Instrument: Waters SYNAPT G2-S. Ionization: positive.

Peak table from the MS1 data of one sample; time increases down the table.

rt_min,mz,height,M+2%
6.39,137.060,8.2e2,-
6.47,359.262,8.3e2,-
6.47,451.158,6.1e2,-
6.53,381.190,1.4e3,-
6.53,201.164,1.1e3,-
6.53,231.137,1.0e3,-
6.53,247.169,9.9e2,-
6.53,185.115,7.4e2,-
6.53,490.207,7.0e2,-
6.53,427.194,6.4e2,-
6.61,261.147,1.6e3,-
6.61,481.204,1.3e3,-
6.61,163.112,1.1e3,-
6.61,251.163,7.7e2,-
6.61,363.178,7.2e2,-
6.61,335.184,6.8e2,-
6.67,371.258,1.6e3,-
6.67,553.261,1.5e3,-
6.67,109.101,1.2e3,-
6.67,217.159,1.2e3,-
6.67,263.163,1.1e3,-
6.67,173.079,1.1e3,-
6.67,440.195,8.4e2,-
6.67,138.055,8.2e2,-
6.73,163.076,8.2e2,-
6.81,130.050,9.4e2,-
6.81,193.122,9.2e2,-
6.81,249.185,7.0e2,-
6.87,321.167,1.6e3,-
6.87,261.184,7.3e2,-
6.87,245.153,7.1e2,-
6.87,143.086,5.7e2,-
6.95,295.151,1.4e3,-
6.95,175.148,1.2e3,-
6.95,353.194,1.1e3,-
6.95,309.167,9.8e2,-
7.01,455.225,1.6e3,-
7.01,223.133,8.9e2,-
7.09,213.164,1.6e3,-
7.09,291.156,1.1e3,-
7.09,519.221,5.9e2,-
7.09,503.225,5.5e2,-
7.09,114.972,2.9e2,-
7.15,273.186,3.4e2,-
7.15,291.193,2.8e2,-
7.20,321.257,1.4e3,-
7.20,268.911,4.2e2,-
7.28,471.256,5.1e2,-
7.42,469.240,8.1e2,-
7.42,495.255,6.4e2,-
7.42,277.142,6.2e2,-
7.42,236.166,2.6e2,-
7.42,201.956,2.1e2,-
7.48,143.960,6.7e2,-
7.48,559.252,6.3e2,-
7.48,229.069,2.0e2,-
7.56,244.264,1.2e3,-
7.56,178.122,2.1e2,-
7.61,419.204,1.1e3,-
7.61,149.023,8.2e2,-
7.61,288.921,2.1e2,-
7.61,145.981,1.5e2,-
7.67,371.161,3.5e2,-
7.67,303.194,2.0e2,-
7.75,209.116,6.4e2,-
7.75,323.182,6.3e2,-
7.75,277.176,3.4e2,-
7.81,112.967,3.8e2,-
7.81,221.117,2.5e2,-
7.81,140.962,2.5e2,-
7.88,215.125,6.1e2,-
7.88,116.963,3.2e2,-
7.88,221.163,2.8e2,-
7.88,141.070,1.5e2,-
7.94,300.326,4.2e2,-
7.94,116.972,3.8e2,-
7.94,138.972,3.2e2,-
8.02,268.263,1.6e3,-
8.02,174.128,7.3e2,-
8.02,282.280,4.1e2,-
8.02,329.208,3.6e2,-
8.02,305.209,3.0e2,-
8.02,265.177,2.5e2,-
8.02,107.060,2.1e2,-
8.02,127.967,1.6e2,-
8.08,239.162,1.6e3,-
8.08,329.230,1.4e3,-
8.08,140.992,7.2e2,-
8.08,345.202,6.1e2,-
8.08,125.966,2.5e2,-
8.08,414.275,2.0e2,-
8.08,271.151,1.7e2,-
8.13,307.187,1.6e3,-
8.13,255.211,4.6e2,-
8.13,187.145,1.5e2,-
8.21,351.214,4.8e2,-
8.21,339.249,4.8e2,-
8.21,228.231,2.4e2,-
8.21,321.236,1.4e2,-
8.27,286.310,7.9e2,-
8.27,140.995,6.7e2,-
8.27,215.889,4.9e2,-
8.35,102.955,7.8e2,-
8.35,249.183,6.6e2,-
8.35,166.097,3.0e2,-
8.35,268.301,2.7e2,-
8.35,325.202,2.0e2,-
8.40,436.344,8.4e2,-
8.40,321.202,4.0e2,-
8.40,146.980,1.5e2,-
8.48,385.178,9.0e2,-
8.48,393.223,6.1e2,-
8.48,182.962,4.1e2,-
8.48,217.886,2.8e2,-
8.48,191.105,2.0e2,-
8.54,117.960,1.3e3,-
8.54,165.991,8.8e2,-
8.54,401.288,6.4e2,-
8.54,133.975,5.5e2,-
8.54,128.957,3.1e2,-
8.54,302.078,2.5e2,-
8.54,109.969,1.9e2,-
8.60,263.198,1.6e3,-
8.60,235.168,6.4e2,-
8.60,101.965,4.6e2,-
8.60,365.227,3.3e2,-
8.60,195.122,3.0e2,-
8.60,235.205,2.9e2,-
8.60,287.198,2.4e2,-
8.60,233.076,2.0e2,-
8.60,105.071,1.9e2,-
8.68,282.279,1.4e3,-
8.68,293.208,5.3e2,-
8.68,105.034,5.1e2,-
8.68,137.964,3.8e2,-
8.68,233.080,3.7e2,-
8.68,101.509,2.5e2,-
8.68,119.957,2.3e2,-
8.68,231.122,2.2e2,-
8.73,163.076,9.3e2,-
8.73,360.363,8.1e2,-
8.73,109.102,2.5e2,-
8.73,135.970,2.0e2,-
8.81,313.234,1.6e3,-
8.81,149.024,1.4e3,-
8.81,269.209,9.5e2,-
8.81,273.096,5.6e2,-
8.81,399.251,4.6e2,-
8.81,143.981,4.3e2,-
8.81,279.193,3.9e2,-
8.81,138.981,2.9e2,-
8.81,311.126,2.6e2,-
8.81,315.189,2.0e2,-
8.87,133.064,1.4e3,-
8.87,126.960,1.1e3,-
8.87,683.404,7.9e2,-
8.87,289.155,3.7e2,-
8.87,166.084,3.7e2,-
8.87,145.955,3.6e2,-
8.87,167.987,3.5e2,-
8.87,319.225,3.3e2,-
8.87,414.263,2.3e2,-
8.87,130.066,2.0e2,-
8.95,100.511,9.9e2,-
8.95,245.880,3.8e2,-
8.95,162.907,1.8e2,-
9.01,508.382,1.1e3,-
9.01,350.254,2.5e2,-
9.06,226.159,1.3e3,-
9.06,250.179,1.9e2,-
9.14,291.229,1.2e3,-
9.14,132.056,3.5e2,-
9.20,391.224,1.1e3,-
9.20,265.252,6.9e2,-
9.20,156.042,5.1e2,-
9.20,134.071,3.1e2,-
9.20,153.067,2.7e2,-
9.28,349.234,7.1e2,-
9.28,321.240,7.0e2,-
9.28,174.090,4.3e2,-
9.28,489.191,3.6e2,-
9.34,305.244,1.1e3,-
9.34,398.237,3.0e2,-
9.34,415.190,2.9e2,-
9.34,307.188,2.8e2,-
9.42,357.239,1.4e3,-
9.42,114.067,1.0e3,-
9.42,399.213,8.1e2,-
9.42,243.884,7.4e2,-
9.42,343.224,7.3e2,-
9.42,360.247,6.3e2,-
9.42,622.469,5.8e2,-
9.42,258.821,4.1e2,-
9.42,263.236,3.9e2,-
9.42,104.071,3.7e2,-
9.42,665.299,3.5e2,-
9.42,359.200,3.2e2,-
9.42,342.773,3.1e2,-
9.42,172.154,3.0e2,-
9.42,391.282,2.9e2,-
9.47,491.296,1.5e3,-
9.47,327.100,1.3e3,-
9.47,343.131,1.2e3,-
9.47,284.815,8.3e2,-
9.47,359.105,7.5e2,-
9.47,333.275,6.1e2,-
9.47,229.068,4.7e2,-
9.47,333.152,4.5e2,-
9.47,125.071,4.4e2,-
9.47,577.246,4.3e2,-
9.47,258.278,4.1e2,-
9.47,136.049,3.5e2,-
9.47,152.022,3.2e2,-
9.47,365.104,2.8e2,-
9.47,259.116,2.6e2,-
9.47,190.110,1.8e2,-
9.53,187.126,1.3e3,-
9.53,319.261,1.0e3,-
9.53,224.029,8.3e2,-
9.53,271.188,6.5e2,-
9.53,664.519,6.0e2,-
9.53,445.167,4.6e2,-
9.53,621.274,4.5e2,-
9.53,347.132,4.0e2,-
9.53,489.195,3.6e2,-
9.53,467.300,3.5e2,-
9.53,362.759,3.2e2,-
9.53,684.196,2.8e2,-
9.53,565.237,2.5e2,-
9.61,216.837,1.1e3,-
9.61,236.167,8.1e2,-
9.61,285.131,3.8e2,-
9.61,178.124,3.7e2,-
9.61,329.230,2.8e2,-
9.61,378.736,2.7e2,-
9.67,174.128,1.0e3,-
9.67,185.115,8.8e2,-
9.67,232.811,5.8e2,-
9.67,241.178,5.5e2,-
9.67,339.250,5.4e2,-
9.67,138.055,4.0e2,-
9.67,190.097,3.9e2,-
9.67,132.078,3.9e2,-
9.67,255.120,3.6e2,-
9.67,556.770,3.4e2,-
9.67,401.141,3.3e2,-
9.67,137.071,3.2e2,-
9.67,377.211,3.1e2,-
9.67,457.352,3.1e2,-
9.67,172.096,3.0e2,-
9.75,270.279,1.6e3,-
9.75,199.181,1.1e3,-
9.75,405.172,9.8e2,-
9.75,220.112,7.8e2,-
9.75,243.120,7.6e2,-
9.75,383.276,6.5e2,-
9.75,230.248,6.1e2,-
9.75,136.022,5.6e2,-
9.75,252.875,5.6e2,-
9.75,336.836,5.5e2,-
9.75,350.254,5.3e2,-
9.75,449.199,4.8e2,-
9.75,381.109,4.6e2,-
9.75,251.125,4.4e2,-
9.75,399.251,4.3e2,-
9.75,285.202,4.2e2,-
9.75,187.094,4.2e2,-
9.75,178.121,3.9e2,-
9.75,533.220,3.7e2,-
9.75,393.297,3.6e2,-
9.75,100.076,3.5e2,-
9.75,145.106,3.0e2,-
9.75,705.130,2.8e2,-
9.75,203.130,2.8e2,-
9.81,427.302,1.2e3,-
9.81,261.131,8.4e2,-
9.81,233.078,7.3e2,-
9.81,325.233,7.1e2,-
9.81,315.177,5.9e2,-
9.81,227.125,5.3e2,-
9.81,320.864,4.7e2,-
9.81,384.747,4.6e2,-
9.81,300.788,4.3e2,-
9.81,441.295,4.1e2,-
9.81,377.179,4.0e2,-
9.81,151.097,3.7e2,-
9.81,361.240,3.5e2,-
9.81,121.040,3.4e2,-
9.81,194.128,3.1e2,-
9.81,587.248,2.9e2,-
9.81,202.134,2.2e2,-
9.89,301.075,1.5e3,-
9.89,261.109,1.2e3,-
9.89,268.850,9.7e2,-
9.89,250.178,7.1e2,-
9.89,316.762,6.6e2,-
9.89,382.314,5.9e2,-
9.89,352.808,5.5e2,-
9.89,216.127,4.7e2,-
9.89,206.876,4.6e2,-
9.89,376.218,4.4e2,-
9.89,178.097,2.9e2,-
9.89,192.112,2.7e2,-
9.89,441.319,2.6e2,-
9.89,389.252,2.1e2,-
9.94,373.220,3.8e2,-
9.94,201.110,3.7e2,-
9.94,488.781,3.6e2,-
9.94,168.112,3.3e2,-
9.94,160.097,2.6e2,-
9.94,218.835,2.5e2,-
9.94,159.093,2.5e2,-
9.94,204.114,2.2e2,-
9.94,404.823,2.2e2,-
10.00,171.100,1.5e3,-
10.00,151.123,6.7e2,-
10.00,303.105,5.2e2,-
10.00,285.204,4.4e2,-
10.00,274.167,4.0e2,-
10.00,326.885,4.0e2,-
10.00,406.174,3.3e2,-
10.00,493.224,2.6e2,-
10.00,259.079,2.5e2,-
10.08,377.208,1.5e3,-
10.08,162.103,1.1e3,-
10.08,201.073,9.4e2,-
10.08,166.084,8.8e2,-
10.08,176.118,7.5e2,-
10.08,421.233,5.6e2,-
10.08,441.300,5.4e2,-
10.08,239.089,5.3e2,-
10.08,207.110,5.0e2,-
10.08,193.132,4.2e2,-
10.08,218.108,4.1e2,-
10.08,376.257,3.6e2,-
10.08,302.079,3.6e2,-
10.08,161.108,3.5e2,-
10.08,229.106,3.5e2,-
10.08,277.105,3.1e2,-
10.14,289.125,7.2e2,-
10.14,247.166,4.8e2,-
10.14,593.219,3.3e2,-
10.14,252.878,3.1e2,-
10.14,329.194,3.0e2,-
10.14,478.839,2.9e2,-
10.14,164.144,2.7e2,-
10.14,126.079,2.5e2,-
10.14,204.124,2.5e2,-
10.14,400.217,2.4e2,-
10.22,284.294,9.7e2,-
10.22,385.233,9.4e2,-
10.22,149.083,5.4e2,-
10.22,401.210,5.0e2,-
10.22,368.773,4.5e2,-
10.22,718.833,4.1e2,-
10.22,179.119,3.7e2,-
10.22,216.923,3.7e2,-
10.22,222.850,3.5e2,-
10.22,457.270,3.3e2,-
10.22,370.869,2.4e2,-
10.22,156.080,2.1e2,-
10.27,257.136,1.1e3,-
10.27,427.339,8.5e2,-
10.27,471.365,8.0e2,-
10.27,271.151,7.6e2,-
10.27,421.150,4.8e2,-
10.27,452.832,4.2e2,-
10.27,342.859,3.3e2,-
10.27,153.065,3.1e2,-
10.27,221.162,2.8e2,-
10.27,637.247,2.7e2,-
10.27,384.844,2.6e2,-
10.27,420.797,2.4e2,-
10.27,769.321,1.9e2,-
10.27,352.813,1.9e2,-
10.35,301.162,6.3e2,-
10.35,231.123,6.0e2,-
10.35,215.089,5.7e2,-
10.35,734.810,4.6e2,-
10.35,337.231,3.7e2,-
10.35,136.049,3.4e2,-
10.35,352.101,3.2e2,-
10.35,126.104,2.6e2,-
10.35,624.761,2.4e2,-
10.35,740.752,2.0e2,-
10.35,326.891,1.9e2,-
10.35,152.021,1.5e2,-
10.41,331.211,5.2e2,-
10.41,166.134,4.3e2,-
10.41,465.173,4.3e2,-
10.41,193.135,3.8e2,-
10.41,245.117,3.5e2,-
10.41,135.003,3.0e2,-
10.41,414.214,2.9e2,-
10.41,114.893,2.8e2,-
10.41,614.814,2.6e2,-
10.41,656.792,2.3e2,-
10.41,454.829,2.2e2,-
10.41,232.170,2.2e2,-
10.41,192.151,1.9e2,-
